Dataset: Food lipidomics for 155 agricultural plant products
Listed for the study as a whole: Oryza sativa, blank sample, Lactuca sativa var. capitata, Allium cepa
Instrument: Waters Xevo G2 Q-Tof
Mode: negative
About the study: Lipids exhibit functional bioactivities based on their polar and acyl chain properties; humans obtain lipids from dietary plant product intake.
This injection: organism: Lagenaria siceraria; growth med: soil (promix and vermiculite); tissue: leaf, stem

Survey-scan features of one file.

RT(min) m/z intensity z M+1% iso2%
0.20 197.807 1.1e3 - - -
0.22 178.843 1.6e3 - - -
0.22 593.153 9.2e2 - - -
0.26 341.089 1.6e5 1 18 3
0.26 325.095 6.7e4 1 16 -
0.26 447.131 1.9e4 1 30 8
0.26 431.102 1.4e4 1 25 -
0.26 179.036 1.2e4 - - -
0.26 355.105 9.3e3 - - -
0.26 161.025 8.3e3 - - -
0.26 463.125 5.4e3 1 20 -
0.26 133.030 2.2e3 - - -
0.26 163.039 2.0e3 - - -
0.26 340.082 1.6e3 - - -
0.26 143.036 8.5e2 - - -
0.29 173.010 1.5e4 - - -
0.29 142.999 7.5e3 - - -
0.29 112.988 4.1e3 - - -
0.29 193.051 1.4e3 - - -
0.29 477.110 1.1e3 - - -
0.33 683.185 6.0e3 1 35 -
0.33 503.126 1.8e3 - - -
0.35 176.845 1.4e3 - - -
0.35 404.084 1.1e3 - - -
0.35 100.933 9.5e2 - - -
0.35 158.976 8.6e2 - - -
0.38 465.955 1.5e3 1 17 66
0.40 180.925 9.5e2 - - -
0.52 219.845 1.2e3 - - -
0.53 465.955 9.8e2 - - -
0.56 221.844 8.3e2 - - -
0.65 219.847 1.3e3 - - -
0.66 342.092 8.7e2 - - -
0.70 197.807 9.0e2 - - -
0.77 341.091 1.7e3 - - -
0.78 100.933 7.7e2 - - -
0.81 341.091 1.1e3 - - -
0.83 178.843 1.3e3 - - -
0.85 255.822 9.4e2 - - -
0.90 100.931 1.2e3 - - -
0.90 221.844 8.3e2 - - -
0.91 197.809 1.0e3 - - -
0.94 178.841 1.2e3 - - -
1.00 221.844 9.5e2 - - -
1.03 100.934 9.1e2 - - -
1.07 178.843 1.7e3 - - -
1.10 195.811 1.1e3 - - -
1.10 219.845 1.2e3 - - -
1.17 221.843 8.7e2 - - -
1.20 219.844 1.3e3 - - -
1.25 219.846 1.2e3 - - -
1.38 221.845 1.1e3 - - -
1.38 474.262 7.7e2 1 39 -
1.49 176.844 9.9e2 - - -
1.54 559.314 3.1e3 1 35 6
1.56 325.185 8.1e2 - - -
1.60 666.057 2.9e3 - - -
1.61 221.844 9.2e2 - - -
1.65 476.279 1.4e3 1 35 -
1.67 100.935 1.4e3 - - -
1.67 197.809 1.1e3 - - -
1.68 666.061 4.4e3 1 60 -
1.82 195.810 9.0e2 - - -
1.82 221.844 9.8e2 - - -
1.84 485.284 8.8e3 1 36 7
1.92 180.840 8.4e2 - - -
1.93 178.843 1.5e3 1 10 45
1.93 197.808 1.1e3 - - -
1.94 540.331 9.9e2 - - -
1.96 452.280 3.0e3 1 26 -
2.01 176.843 8.6e2 - - -
2.02 442.299 6.3e3 1 42 -
2.02 197.807 1.3e3 - - -
2.04 158.976 7.7e2 - - -
2.09 219.847 1.2e3 - - -
2.10 655.213 9.4e2 1 58 -
2.14 392.294 1.1e3 - - -
2.14 219.844 8.1e2 - - -
2.18 627.368 9.8e2 - - -
2.19 610.376 1.1e4 1 35 9
2.19 493.297 1.9e3 1 28 -
2.19 550.359 1.2e3 1 40 -
2.20 418.298 6.7e3 1 34 -
2.21 443.303 8.6e2 1 21 -
2.31 444.314 1.4e3 - - -
2.32 197.809 1.4e3 - - -
2.34 176.844 1.2e3 - - -
2.35 219.846 1.3e3 - - -
2.35 610.378 8.0e2 - - -
2.39 400.288 1.4e3 - - -
2.39 465.313 1.0e3 - - -
2.41 277.216 2.2e3 1 26 -
2.42 221.843 7.6e2 - - -
2.43 323.259 2.9e3 1 35 -
2.43 782.459 9.6e2 1 38 -
2.44 470.328 2.1e3 - - -
2.44 158.976 9.3e2 - - -
2.45 645.418 3.7e3 1 43 -
2.46 199.808 8.7e2 - - -
2.48 100.934 1.8e3 - - -
